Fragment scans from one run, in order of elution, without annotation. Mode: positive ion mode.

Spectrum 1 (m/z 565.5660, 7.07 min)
mz:281.2814 | int:17
mz:282.2658 | int:94
mz:283.2693 | int:21
mz:299.2919 | int:14
mz:300.2968 | int:6
mz:309.3159 | int:18
mz:310.2994 | int:100
mz:311.3014 | int:23
mz:327.3251 | int:21
mz:328.3279 | int:4
mz:565.5727 | int:4

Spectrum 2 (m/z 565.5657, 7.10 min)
mz:281.2814 | int:14
mz:282.2654 | int:100
mz:283.2694 | int:19
mz:299.2923 | int:21
mz:300.2948 | int:5
mz:309.3145 | int:17
mz:310.2986 | int:98
mz:311.3021 | int:20
mz:327.3248 | int:16
mz:328.3271 | int:4
mz:565.5715 | int:4

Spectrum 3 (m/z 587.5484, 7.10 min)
mz:123.0889 | int:2
mz:475.9863 | int:3
mz:558.0192 | int:19
mz:585.4351 | int:5
mz:586.0468 | int:5
mz:587.5469 | int:100

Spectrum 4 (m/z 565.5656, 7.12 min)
mz:281.2811 | int:15
mz:282.2658 | int:95
mz:283.2683 | int:21
mz:284.2775 | int:3
mz:299.2921 | int:21
mz:300.2955 | int:5
mz:309.3151 | int:16
mz:310.2982 | int:100
mz:311.3021 | int:28
mz:312.3077 | int:3
mz:327.3246 | int:17
mz:328.3293 | int:4
mz:565.5667 | int:5

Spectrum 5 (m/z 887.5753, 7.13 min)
mz:299.2450 | int:1
mz:300.2454 | int:2
mz:645.3497 | int:7
mz:646.3492 | int:4
mz:887.5747 | int:100

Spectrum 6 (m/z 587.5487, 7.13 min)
mz:475.9938 | int:3
mz:558.0126 | int:14
mz:585.4329 | int:3
mz:585.4742 | int:2
mz:586.0425 | int:4
mz:587.5463 | int:100

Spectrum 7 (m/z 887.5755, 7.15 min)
mz:162.8815 | int:2
mz:299.2484 | int:2
mz:405.1254 | int:1
mz:524.4656 | int:1
mz:631.3245 | int:2
mz:645.3508 | int:10
mz:646.3562 | int:4
mz:887.5743 | int:100

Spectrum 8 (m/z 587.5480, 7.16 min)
mz:251.1147 | int:2
mz:255.2234 | int:2
mz:419.1148 | int:2
mz:455.9835 | int:2
mz:475.1769 | int:3
mz:475.9873 | int:3
mz:531.2473 | int:2
mz:558.0131 | int:15
mz:585.4401 | int:3
mz:587.5474 | int:100

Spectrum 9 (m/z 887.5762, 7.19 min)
mz:285.2295 | int:2
mz:299.2403 | int:1
mz:524.4723 | int:2
mz:631.3326 | int:4
mz:645.3515 | int:4
mz:646.3370 | int:2
mz:659.3704 | int:3
mz:887.5769 | int:100

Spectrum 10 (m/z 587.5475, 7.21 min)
mz:310.3020 | int:1
mz:419.1153 | int:1
mz:455.9811 | int:1
mz:475.1798 | int:3
mz:475.9898 | int:2
mz:476.1833 | int:1
mz:495.9962 | int:1
mz:531.2416 | int:2
mz:558.0143 | int:9
mz:559.0086 | int:1
mz:585.4661 | int:2
mz:586.0433 | int:3
mz:587.5482 | int:100

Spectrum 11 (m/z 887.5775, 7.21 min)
mz:524.4642 | int:2
mz:587.5483 | int:3
mz:631.3273 | int:4
mz:645.3458 | int:11
mz:659.3583 | int:4
mz:887.5747 | int:100

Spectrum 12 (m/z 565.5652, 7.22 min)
mz:281.2813 | int:15
mz:282.2654 | int:95
mz:283.2694 | int:23
mz:299.2927 | int:19
mz:300.2964 | int:3
mz:309.3140 | int:15
mz:310.2990 | int:100
mz:311.3018 | int:21
mz:327.3244 | int:17
mz:328.3282 | int:5
mz:565.5624 | int:4

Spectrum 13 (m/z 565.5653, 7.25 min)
mz:281.2810 | int:17
mz:282.2657 | int:100
mz:283.2689 | int:22
mz:299.2926 | int:17
mz:300.2957 | int:5
mz:309.3150 | int:13
mz:310.2985 | int:96
mz:311.3025 | int:24
mz:327.3253 | int:16
mz:328.3267 | int:3
mz:565.5677 | int:4

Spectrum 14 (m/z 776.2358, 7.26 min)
mz:149.0205 | int:9
mz:167.0316 | int:11
mz:223.0449 | int:28
mz:224.0457 | int:8
mz:225.0243 | int:16
mz:281.0367 | int:16
mz:284.9958 | int:26
mz:299.0493 | int:54
mz:300.0510 | int:13
mz:341.0076 | int:10
mz:355.0602 | int:100
mz:356.0613 | int:36
mz:357.0585 | int:24
mz:359.0187 | int:43
mz:360.0204 | int:18
mz:361.0165 | int:9
mz:371.0922 | int:27
mz:372.0917 | int:9
mz:373.0820 | int:9
mz:429.0811 | int:21
mz:430.0837 | int:9
mz:431.0777 | int:7

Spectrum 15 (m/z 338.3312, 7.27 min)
mz:83.0509 | int:42
mz:88.0417 | int:42
mz:93.0375 | int:56
mz:95.0519 | int:75
mz:97.0712 | int:43
mz:102.0597 | int:43
mz:114.0611 | int:49
mz:256.2465 | int:100

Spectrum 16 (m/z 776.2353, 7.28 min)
mz:167.0328 | int:10
mz:223.0460 | int:33
mz:225.0257 | int:16
mz:266.9842 | int:10
mz:281.0379 | int:14
mz:284.9969 | int:27
mz:297.0695 | int:9
mz:299.0495 | int:47
mz:300.0509 | int:15
mz:301.0466 | int:8
mz:341.0075 | int:11
mz:355.0608 | int:100
mz:356.0609 | int:40
mz:357.0603 | int:24
mz:359.0193 | int:42
mz:360.0198 | int:16
mz:361.0172 | int:9
mz:371.0922 | int:30
mz:372.0934 | int:12
mz:373.0745 | int:10
mz:429.0820 | int:23
mz:445.1145 | int:9

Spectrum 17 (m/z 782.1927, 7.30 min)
mz:124.0598 | int:16
mz:149.0204 | int:10
mz:223.0458 | int:15
mz:283.0324 | int:12
mz:284.9938 | int:13
mz:285.9945 | int:9
mz:286.9970 | int:12
mz:299.0492 | int:30
mz:300.0497 | int:20
mz:301.0467 | int:17
mz:355.0621 | int:25
mz:356.0600 | int:43
mz:357.0615 | int:38
mz:358.0569 | int:24
mz:359.0195 | int:15
mz:360.0194 | int:14
mz:361.0181 | int:17
mz:362.0141 | int:11
mz:371.0901 | int:11
mz:373.0915 | int:11
mz:431.0852 | int:9
mz:782.1915 | int:100

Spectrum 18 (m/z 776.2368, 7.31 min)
mz:149.0199 | int:7
mz:223.0461 | int:32
mz:225.0257 | int:15
mz:266.9818 | int:6
mz:281.0376 | int:14
mz:284.9969 | int:26
mz:297.0684 | int:8
mz:299.0493 | int:49
mz:300.0504 | int:17
mz:301.0481 | int:9
mz:341.0090 | int:9
mz:355.0600 | int:100
mz:356.0611 | int:37
mz:357.0594 | int:17
mz:359.0194 | int:45
mz:360.0221 | int:16
mz:361.0203 | int:6
mz:371.0915 | int:28
mz:372.0905 | int:11
mz:373.0912 | int:9
mz:429.0862 | int:15
mz:430.0868 | int:12

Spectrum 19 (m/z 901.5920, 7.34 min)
mz:645.3512 | int:4
mz:646.3500 | int:3
mz:659.3613 | int:2
mz:660.3688 | int:2
mz:673.3737 | int:1
mz:901.5893 | int:100

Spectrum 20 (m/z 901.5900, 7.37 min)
mz:145.0228 | int:1
mz:241.0863 | int:1
mz:299.2442 | int:2
mz:300.2485 | int:2
mz:314.2718 | int:1
mz:347.0821 | int:1
mz:538.4817 | int:2
mz:617.3169 | int:2
mz:645.3481 | int:6
mz:646.3504 | int:2
mz:659.3619 | int:2
mz:660.3717 | int:3
mz:901.5914 | int:100

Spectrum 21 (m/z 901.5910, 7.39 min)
mz:299.2418 | int:1
mz:300.2497 | int:1
mz:313.2629 | int:1
mz:538.4861 | int:1
mz:617.3214 | int:1
mz:645.3467 | int:7
mz:646.3495 | int:2
mz:659.3571 | int:3
mz:660.3642 | int:1
mz:901.5925 | int:100

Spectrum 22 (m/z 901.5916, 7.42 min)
mz:645.3397 | int:3
mz:659.3588 | int:3
mz:660.3774 | int:2
mz:901.5934 | int:100

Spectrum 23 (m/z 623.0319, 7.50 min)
mz:125.9639 | int:5
mz:269.9222 | int:5
mz:287.9333 | int:5
mz:289.9291 | int:8
mz:290.9137 | int:5
mz:329.9467 | int:5
mz:331.9434 | int:15
mz:333.9384 | int:5
mz:351.9505 | int:10
mz:353.9454 | int:6
mz:393.9626 | int:27
mz:395.9592 | int:5
mz:413.9706 | int:18
mz:415.9663 | int:16
mz:455.9816 | int:22
mz:457.9782 | int:7
mz:475.9888 | int:23
mz:477.9842 | int:38
mz:540.0040 | int:100
mz:541.0059 | int:9
mz:558.0148 | int:33
mz:623.0314 | int:86

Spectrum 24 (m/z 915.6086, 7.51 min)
mz:299.2449 | int:2
mz:327.2793 | int:2
mz:328.2869 | int:1
mz:552.5044 | int:1
mz:645.3464 | int:6
mz:646.3480 | int:4
mz:673.3734 | int:3
mz:674.3827 | int:2
mz:915.6074 | int:100

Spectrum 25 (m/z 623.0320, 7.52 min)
mz:125.9638 | int:5
mz:269.9238 | int:6
mz:287.9341 | int:4
mz:289.9297 | int:8
mz:290.9143 | int:5
mz:291.9255 | int:4
mz:311.9372 | int:4
mz:329.9480 | int:4
mz:331.9431 | int:13
mz:351.9504 | int:9
mz:393.9632 | int:24
mz:395.9592 | int:4
mz:413.9706 | int:15
mz:415.9666 | int:13
mz:455.9824 | int:21
mz:457.9791 | int:7
mz:475.9891 | int:23
mz:477.9852 | int:37
mz:540.0034 | int:100
mz:541.0049 | int:8
mz:558.0150 | int:31
mz:623.0320 | int:74

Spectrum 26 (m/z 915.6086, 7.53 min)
mz:299.2469 | int:2
mz:328.2777 | int:1
mz:552.5033 | int:1
mz:645.3468 | int:8
mz:646.3466 | int:1
mz:673.3754 | int:3
mz:674.3891 | int:1
mz:915.6069 | int:100

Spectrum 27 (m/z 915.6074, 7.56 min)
mz:299.2421 | int:1
mz:300.2410 | int:1
mz:327.2821 | int:1
mz:328.2791 | int:1
mz:645.3485 | int:7
mz:646.3338 | int:1
mz:647.3462 | int:1
mz:673.3737 | int:3
mz:674.3732 | int:1
mz:855.2319 | int:2
mz:915.6078 | int:100

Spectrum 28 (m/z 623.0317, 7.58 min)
mz:125.9637 | int:4
mz:269.9223 | int:6
mz:287.9333 | int:5
mz:289.9301 | int:7
mz:290.9161 | int:5
mz:311.9346 | int:5
mz:331.9433 | int:15
mz:351.9503 | int:10
mz:353.9458 | int:6
mz:373.9562 | int:4
mz:393.9622 | int:25
mz:395.9597 | int:4
mz:413.9694 | int:17
mz:415.9659 | int:13
mz:455.9826 | int:23
mz:457.9776 | int:7
mz:475.9892 | int:25
mz:477.9851 | int:41
mz:540.0039 | int:100
mz:541.0041 | int:7
mz:558.0148 | int:32
mz:623.0311 | int:78

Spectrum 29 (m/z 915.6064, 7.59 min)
mz:552.5175 | int:2
mz:645.3470 | int:4
mz:647.3528 | int:2
mz:673.3805 | int:3
mz:674.3820 | int:2
mz:855.2076 | int:2
mz:856.2081 | int:2
mz:915.6079 | int:100

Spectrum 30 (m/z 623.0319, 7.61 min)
mz:269.9214 | int:4
mz:287.9345 | int:5
mz:289.9297 | int:8
mz:290.9133 | int:4
mz:329.9459 | int:5
mz:331.9426 | int:13
mz:333.9392 | int:5
mz:351.9499 | int:10
mz:353.9453 | int:5
mz:373.9562 | int:4
mz:393.9630 | int:27
mz:395.9581 | int:5
mz:413.9697 | int:15
mz:415.9651 | int:15
mz:455.9820 | int:22
mz:457.9781 | int:7
mz:475.9889 | int:24
mz:477.9846 | int:39
mz:540.0037 | int:100
mz:541.0062 | int:9
mz:558.0146 | int:32
mz:623.0309 | int:77

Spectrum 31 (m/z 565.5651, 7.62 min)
mz:281.2827 | int:19
mz:282.2664 | int:94
mz:283.2675 | int:24
mz:284.2774 | int:3
mz:285.2295 | int:5
mz:299.2487 | int:17
mz:299.2912 | int:15
mz:300.2975 | int:3
mz:309.3153 | int:17
mz:310.2986 | int:100
mz:311.3023 | int:22
mz:327.2786 | int:14
mz:327.3239 | int:20
mz:328.3277 | int:6

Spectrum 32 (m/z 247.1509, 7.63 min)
mz:83.0262 | int:5
mz:107.0318 | int:3
mz:120.0530 | int:7
mz:124.0592 | int:100
mz:125.0638 | int:3
mz:148.0620 | int:22
mz:154.0485 | int:6
mz:165.0894 | int:13

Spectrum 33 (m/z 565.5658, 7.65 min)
mz:95.0534 | int:3
mz:123.0148 | int:3
mz:281.2811 | int:12
mz:282.2661 | int:100
mz:283.2691 | int:13
mz:284.2854 | int:3
mz:299.2456 | int:11
mz:299.2897 | int:12
mz:300.2951 | int:4
mz:309.3136 | int:13
mz:310.2981 | int:77
mz:311.3014 | int:20
mz:312.3056 | int:4
mz:327.2805 | int:11
mz:327.3257 | int:13
mz:562.5328 | int:3
mz:565.5643 | int:4

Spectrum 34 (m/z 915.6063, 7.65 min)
mz:631.3373 | int:2
mz:645.3438 | int:8
mz:855.2095 | int:4
mz:856.2084 | int:3
mz:857.2113 | int:6
mz:915.6075 | int:100

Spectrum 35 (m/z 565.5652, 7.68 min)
mz:281.2814 | int:10
mz:282.2659 | int:100
mz:283.2693 | int:12
mz:284.2726 | int:3
mz:285.2285 | int:4
mz:299.2453 | int:7
mz:299.2920 | int:13
mz:309.3134 | int:10
mz:310.2984 | int:88
mz:311.3061 | int:13
mz:312.3109 | int:4
mz:327.2834 | int:3
mz:327.3245 | int:14
mz:328.3332 | int:5
mz:551.5087 | int:5

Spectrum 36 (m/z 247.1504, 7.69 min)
mz:83.0263 | int:4
mz:107.0311 | int:10
mz:120.0526 | int:3
mz:124.0592 | int:100
mz:125.0626 | int:4
mz:148.0616 | int:24
mz:154.0500 | int:5
mz:165.0907 | int:10
mz:172.0899 | int:3

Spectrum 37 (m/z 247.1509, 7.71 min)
mz:83.0263 | int:6
mz:107.0302 | int:6
mz:120.0534 | int:6
mz:124.0592 | int:100
mz:125.0594 | int:4
mz:148.0624 | int:20
mz:154.0490 | int:6
mz:165.0913 | int:14

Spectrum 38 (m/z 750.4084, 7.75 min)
mz:124.0592 | int:10
mz:569.3148 | int:4
mz:709.3814 | int:100
mz:710.3833 | int:46
mz:711.3812 | int:52
mz:712.3871 | int:21
mz:713.3910 | int:5

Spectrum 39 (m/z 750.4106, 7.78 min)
mz:124.0589 | int:7
mz:709.3821 | int:100
mz:710.3876 | int:51
mz:711.3812 | int:63
mz:712.3833 | int:26
mz:713.3916 | int:4

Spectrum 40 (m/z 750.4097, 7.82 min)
mz:124.0604 | int:4
mz:693.3546 | int:3
mz:709.3828 | int:100
mz:710.3851 | int:49
mz:711.3832 | int:55
mz:712.3826 | int:18
mz:713.3860 | int:5

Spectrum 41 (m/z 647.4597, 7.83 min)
mz:147.0919 | int:7
mz:148.0948 | int:2
mz:189.1434 | int:6
mz:235.0364 | int:2
mz:291.1018 | int:7
mz:347.1676 | int:14
mz:348.1706 | int:6
mz:385.2233 | int:5
mz:403.2262 | int:4
mz:423.2006 | int:2
mz:441.2854 | int:13
mz:442.2887 | int:6
mz:443.2778 | int:1
mz:481.1642 | int:1
mz:591.3906 | int:4
mz:592.3965 | int:2
mz:608.4252 | int:3
mz:609.4228 | int:2
mz:645.5519 | int:1
mz:647.4594 | int:100

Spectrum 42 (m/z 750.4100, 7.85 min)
mz:693.3568 | int:3
mz:709.3831 | int:100
mz:710.3851 | int:53
mz:711.3823 | int:57
mz:712.3873 | int:22
mz:713.3878 | int:4

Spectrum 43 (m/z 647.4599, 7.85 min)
mz:133.0723 | int:2
mz:147.0935 | int:5
mz:148.0963 | int:2
mz:189.1405 | int:1
mz:235.0373 | int:2
mz:237.0927 | int:2
mz:291.1001 | int:8
mz:292.1031 | int:2
mz:347.1667 | int:14
mz:348.1718 | int:3
mz:385.2176 | int:3
mz:403.2350 | int:4
mz:404.2378 | int:1
mz:441.2878 | int:14
mz:442.2904 | int:4
mz:443.2843 | int:2
mz:591.3920 | int:4
mz:608.4208 | int:7
mz:609.4213 | int:2
mz:645.5088 | int:1
mz:645.5401 | int:2
mz:647.4578 | int:100

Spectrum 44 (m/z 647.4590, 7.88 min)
mz:132.9597 | int:2
mz:147.0924 | int:11
mz:148.0950 | int:2
mz:189.1420 | int:4
mz:235.0376 | int:2
mz:291.1000 | int:14
mz:329.1559 | int:3
mz:347.1670 | int:22
mz:348.1710 | int:7
mz:385.2205 | int:5
mz:403.2341 | int:4
mz:441.2842 | int:24
mz:442.2892 | int:9
mz:530.3704 | int:2
mz:585.5286 | int:2
mz:591.3953 | int:6
mz:592.3959 | int:3
mz:608.4208 | int:15
mz:609.4217 | int:7
mz:645.5177 | int:2
mz:645.5601 | int:2
mz:647.4597 | int:100

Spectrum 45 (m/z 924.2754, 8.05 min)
mz:167.0316 | int:6
mz:223.0475 | int:17
mz:225.0268 | int:9
mz:281.0357 | int:6
mz:284.9970 | int:13
mz:299.0500 | int:32
mz:300.0515 | int:7
mz:341.0073 | int:9
mz:355.0610 | int:100
mz:356.0610 | int:37
mz:357.0572 | int:24
mz:359.0192 | int:32
mz:360.0228 | int:14
mz:361.0171 | int:7
mz:371.0933 | int:33
mz:372.0940 | int:12
mz:373.0858 | int:9
mz:429.0823 | int:27
mz:430.0853 | int:15
mz:431.0788 | int:9
mz:445.1147 | int:11
mz:446.1213 | int:6

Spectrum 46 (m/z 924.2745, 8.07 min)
mz:149.0219 | int:6
mz:223.0459 | int:20
mz:225.0245 | int:6
mz:281.0362 | int:11
mz:284.9951 | int:13
mz:299.0496 | int:30
mz:300.0513 | int:9
mz:341.0103 | int:7
mz:355.0593 | int:100
mz:356.0603 | int:40
mz:357.0594 | int:18
mz:359.0183 | int:46
mz:360.0185 | int:16
mz:361.0168 | int:6
mz:371.0902 | int:39
mz:372.0943 | int:10
mz:373.0877 | int:10
mz:415.0314 | int:6
mz:429.0831 | int:32
mz:430.0839 | int:10
mz:431.0765 | int:6
mz:445.1158 | int:12

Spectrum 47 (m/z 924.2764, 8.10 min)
mz:223.0452 | int:19
mz:225.0266 | int:10
mz:281.0362 | int:7
mz:284.9980 | int:16
mz:297.0699 | int:8
mz:299.0494 | int:38
mz:300.0497 | int:7
mz:341.0101 | int:10
mz:355.0594 | int:100
mz:356.0609 | int:35
mz:357.0561 | int:22
mz:359.0197 | int:38
mz:360.0189 | int:10
mz:361.0194 | int:13
mz:371.0923 | int:28
mz:372.0945 | int:11
mz:373.0870 | int:12
mz:415.0272 | int:7
mz:429.0815 | int:26
mz:430.0814 | int:14
mz:431.0771 | int:7
mz:445.1158 | int:7

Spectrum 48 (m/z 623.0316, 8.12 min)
mz:269.9221 | int:5
mz:287.9356 | int:4
mz:289.9292 | int:9
mz:290.9152 | int:5
mz:291.9258 | int:7
mz:329.9461 | int:6
mz:331.9435 | int:16
mz:351.9494 | int:9
mz:353.9442 | int:4
mz:373.9585 | int:7
mz:393.9633 | int:22
mz:395.9582 | int:5
mz:413.9704 | int:15
mz:415.9649 | int:13
mz:455.9834 | int:20
mz:457.9778 | int:9
mz:475.9890 | int:23
mz:477.9851 | int:45
mz:540.0034 | int:100
mz:541.0072 | int:12
mz:558.0147 | int:37
mz:623.0317 | int:90

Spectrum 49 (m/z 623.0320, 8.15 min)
mz:247.9160 | int:4
mz:269.9238 | int:4
mz:287.9348 | int:5
mz:289.9309 | int:10
mz:290.9139 | int:5
mz:291.9252 | int:4
mz:329.9455 | int:4
mz:331.9442 | int:14
mz:351.9493 | int:11
mz:352.9382 | int:4
mz:353.9470 | int:6
mz:393.9629 | int:24
mz:413.9699 | int:17
mz:415.9653 | int:14
mz:455.9836 | int:17
mz:457.9782 | int:6
mz:475.9879 | int:23
mz:477.9851 | int:39
mz:540.0032 | int:100
mz:541.0031 | int:8
mz:558.0145 | int:34
mz:623.0313 | int:77

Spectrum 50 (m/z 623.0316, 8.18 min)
mz:269.9213 | int:5
mz:287.9352 | int:5
mz:289.9297 | int:7
mz:290.9153 | int:4
mz:331.9435 | int:13
mz:333.9389 | int:4
mz:351.9508 | int:7
mz:353.9452 | int:5
mz:371.9614 | int:4
mz:393.9634 | int:28
mz:395.9578 | int:4
mz:413.9710 | int:20
mz:415.9654 | int:14
mz:455.9826 | int:22
mz:457.9757 | int:5
mz:475.9898 | int:24
mz:477.9850 | int:36
mz:478.9895 | int:4
mz:540.0045 | int:100
mz:541.0067 | int:7
mz:558.0146 | int:33
mz:623.0321 | int:73

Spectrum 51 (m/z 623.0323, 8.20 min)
mz:245.9235 | int:5
mz:269.9223 | int:6
mz:287.9333 | int:7
mz:289.9311 | int:9
mz:291.9251 | int:5
mz:309.9396 | int:5
mz:329.9482 | int:5
mz:331.9447 | int:17
mz:333.9386 | int:6
mz:351.9520 | int:8
mz:353.9449 | int:5
mz:393.9634 | int:28
mz:413.9702 | int:16
mz:415.9664 | int:15
mz:455.9834 | int:24
mz:457.9807 | int:6
mz:475.9900 | int:24
mz:477.9855 | int:41
mz:540.0037 | int:100
mz:541.0057 | int:10
mz:558.0147 | int:37
mz:623.0320 | int:73

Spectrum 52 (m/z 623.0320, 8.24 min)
mz:125.9642 | int:5
mz:289.9296 | int:6
mz:329.9471 | int:5
mz:331.9438 | int:12
mz:333.9389 | int:6
mz:351.9514 | int:12
mz:353.9462 | int:4
mz:373.9546 | int:5
mz:391.9673 | int:5
mz:393.9635 | int:21
mz:413.9724 | int:14
mz:415.9647 | int:13
mz:455.9840 | int:21
mz:457.9766 | int:7
mz:475.9903 | int:24
mz:477.9856 | int:40
mz:478.9824 | int:4
mz:540.0042 | int:100
mz:541.0043 | int:8
mz:558.0159 | int:35
mz:602.0190 | int:4
mz:623.0323 | int:77

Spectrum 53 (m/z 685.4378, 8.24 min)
mz:683.4216 | int:2
mz:685.4373 | int:100

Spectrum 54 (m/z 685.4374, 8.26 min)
mz:685.4374 | int:100

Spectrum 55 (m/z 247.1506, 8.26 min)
mz:83.0270 | int:3
mz:107.0289 | int:7
mz:124.0591 | int:100
mz:125.0635 | int:6
mz:148.0615 | int:21
mz:165.0894 | int:14

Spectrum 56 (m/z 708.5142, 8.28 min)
mz:439.1970 | int:14
mz:440.2034 | int:5
mz:495.2637 | int:95
mz:496.2669 | int:31
mz:497.2646 | int:4
mz:551.3253 | int:100
mz:552.3306 | int:40
mz:553.3369 | int:14
mz:607.3901 | int:87
mz:608.3931 | int:35
mz:609.3959 | int:11
mz:663.4534 | int:67
mz:664.4549 | int:37
mz:665.4629 | int:5

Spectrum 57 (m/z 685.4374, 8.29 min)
mz:685.4377 | int:100

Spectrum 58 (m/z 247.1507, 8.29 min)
mz:83.0260 | int:3
mz:107.0306 | int:8
mz:124.0591 | int:100
mz:125.0607 | int:4
mz:148.0618 | int:16
mz:154.0505 | int:5
mz:165.0907 | int:11

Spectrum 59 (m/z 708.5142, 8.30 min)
mz:383.1297 | int:4
mz:439.1987 | int:22
mz:440.2033 | int:4
mz:495.2643 | int:95
mz:496.2657 | int:33
mz:497.2652 | int:7
mz:551.3262 | int:98
mz:552.3301 | int:42
mz:553.3384 | int:7
mz:607.3910 | int:100
mz:608.3922 | int:37
mz:609.4023 | int:11
mz:663.4551 | int:51
mz:664.4586 | int:27
mz:665.4592 | int:7

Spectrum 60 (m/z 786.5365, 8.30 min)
mz:105.0395 | int:22
mz:122.0684 | int:23
mz:124.0595 | int:100
mz:125.0619 | int:7
mz:439.1949 | int:6
mz:495.2625 | int:50
mz:496.2698 | int:12
mz:551.3256 | int:58
mz:552.3320 | int:19
mz:553.3325 | int:5
mz:607.3911 | int:46
mz:608.3952 | int:24
mz:609.3968 | int:5
mz:663.4546 | int:41
mz:664.4579 | int:22
mz:665.4552 | int:4

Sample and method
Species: Staphylococcus sp.
Mass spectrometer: impact HD
Study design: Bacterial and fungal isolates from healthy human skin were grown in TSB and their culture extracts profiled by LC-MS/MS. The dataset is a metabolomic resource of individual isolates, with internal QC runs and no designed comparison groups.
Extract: SPE HLB, 100% MeOH elution
Setting: human skin isolate
Material: culture extract of skin isolate
Medium: TSB
Project: Human Skin Microbiome Isolates
